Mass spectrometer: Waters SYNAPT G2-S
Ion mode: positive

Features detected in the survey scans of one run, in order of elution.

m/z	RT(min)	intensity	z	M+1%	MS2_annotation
314.7865	9.76	2.2e4	-	-
412.7627	9.76	2.0e4	-	-
804.6699	9.76	1.8e4	-	-
374.8259	9.76	1.6e4	-	-
806.6678	9.76	1.5e4	-	-
608.7159	9.76	1.5e4	-	-
330.8179	9.76	1.4e4	-	-
510.7390	9.76	1.4e4	-	-
162.1124	9.82	3.1e5	1	7	C7H16NO3+
200.0683	9.82	4.3e4	-	-
103.0390	9.82	2.3e4	-	-
452.6978	9.82	2.2e4	-	-
370.7526	9.82	1.6e4	-	-
333.0854	9.96	4.8e4	-	-
447.0234	9.96	2.4e4	-	-
371.1118	9.96	2.1e4	-	-
304.1748	10.17	5.3e5	-	-
348.0691	10.17	7.3e4	-	-
130.0499	10.17	6.7e4	-	-
422.1043	10.25	9.4e4	1	12
136.0618	10.25	8.1e4	1	6	C5H6N5+
556.2159	10.25	8.0e4	1	25
236.0793	10.25	2.3e4	-	-
588.1879	10.31	2.7e5	1	25
334.1852	10.31	1.6e5	-	-
110.0713	10.31	1.2e5	-	-
276.1444	10.31	9.4e4	-	-
156.0768	10.31	6.0e4	-	-
229.1545	10.31	1.8e4	-	-
248.1126	10.39	2.4e5	-	-
328.0897	10.39	8.6e4	-	-
308.0914	10.39	3.7e4	-	-
215.1024	10.39	2.5e4	-	-
555.2317	10.39	2.3e4	-	-
179.0485	10.39	2.2e4	-	-
274.1865	10.39	1.7e4	-	-
302.1587	10.39	1.2e4	-	-
332.1696	10.45	2.0e5	1	14
347.0842	10.45	1.1e5	1	11
273.1075	10.45	7.9e4	-	-
291.1181	10.45	5.3e4	-	-
309.1286	10.45	4.5e4	1	12
225.0867	10.45	4.4e4	-	-
147.0766	10.45	2.8e4	-	-
208.0603	10.45	2.8e4	-	-
296.0651	10.45	2.1e4	-	-
104.1071	10.45	2.0e4	-	-
290.1592	10.52	1.1e6	-	-
350.0833	10.52	3.4e4	-	-
470.0448	10.52	2.7e4	-	-
288.2276	10.52	1.7e4	-	-
276.1435	10.66	1.6e6	-	-
262.1280	10.66	2.4e5	-	-
101.0597	10.66	7.1e4	-	-
189.1595	10.66	2.4e4	1	9
270.0633	10.66	2.2e4	-	-
130.0862	10.66	1.2e4	-	-
296.0653	10.74	6.5e5	-	-
236.9922	10.74	1.1e5	-	-
298.0643	10.74	4.3e4	-	-
258.1100	10.80	4.6e6	1	8	C8H21NO6P+
104.1072	10.80	2.5e6	1	4
348.0695	10.80	4.2e5	1	11	C10H15N5O7P+
184.0733	10.80	2.8e5	-	-	C5H15NO4P+
560.0766	10.80	1.6e5	-	-	C15H24N5O14P2+
124.9997	10.80	4.5e4	-	-
381.0780	10.89	3.0e5	1	11
442.9637	10.89	1.2e5	-	-
324.1280	10.89	6.0e4	-	-
342.1381	10.89	4.0e4	-	-
162.0761	10.89	3.9e4	-	-
145.0496	10.89	3.7e4	-	-
144.0655	10.89	3.0e4	-	-
325.1123	10.89	1.8e4	-	-
428.0349	10.89	1.8e4	-	-
127.0391	10.89	1.7e4	-	-
320.1697	10.89	1.6e4	-	-
204.0866	10.89	1.2e4	-	-
306.1539	10.95	6.1e5	1	12
426.9895	10.95	4.7e4	-	-
357.2119	10.95	4.0e4	1	19	C16H29N4O5+
361.2071	10.95	3.7e4	-	-
369.2121	10.95	3.5e4	1	18
274.0910	10.95	2.8e4	-	-
273.1074	10.95	2.5e4	-	-
225.0867	10.95	1.7e4	-	-
291.1178	10.95	1.7e4	-	-
208.0602	10.95	1.6e4	-	-
422.1250	11.01	2.6e4	-	-
345.1260	11.01	2.5e4	-	-
328.1116	11.01	2.4e4	-	-
365.1046	11.09	1.9e6	1	12
261.1442	11.09	8.2e5	-	-
280.0915	11.09	1.2e5	1	8
221.0182	11.09	6.0e4	1	7
245.0626	11.09	2.4e4	-	-
305.0834	11.09	2.3e4	-	-
366.1300	11.09	1.8e4	-	-
392.0328	11.15	7.4e5	-	-
370.0510	11.15	5.5e5	-	-	C10H14N5NaO7P+
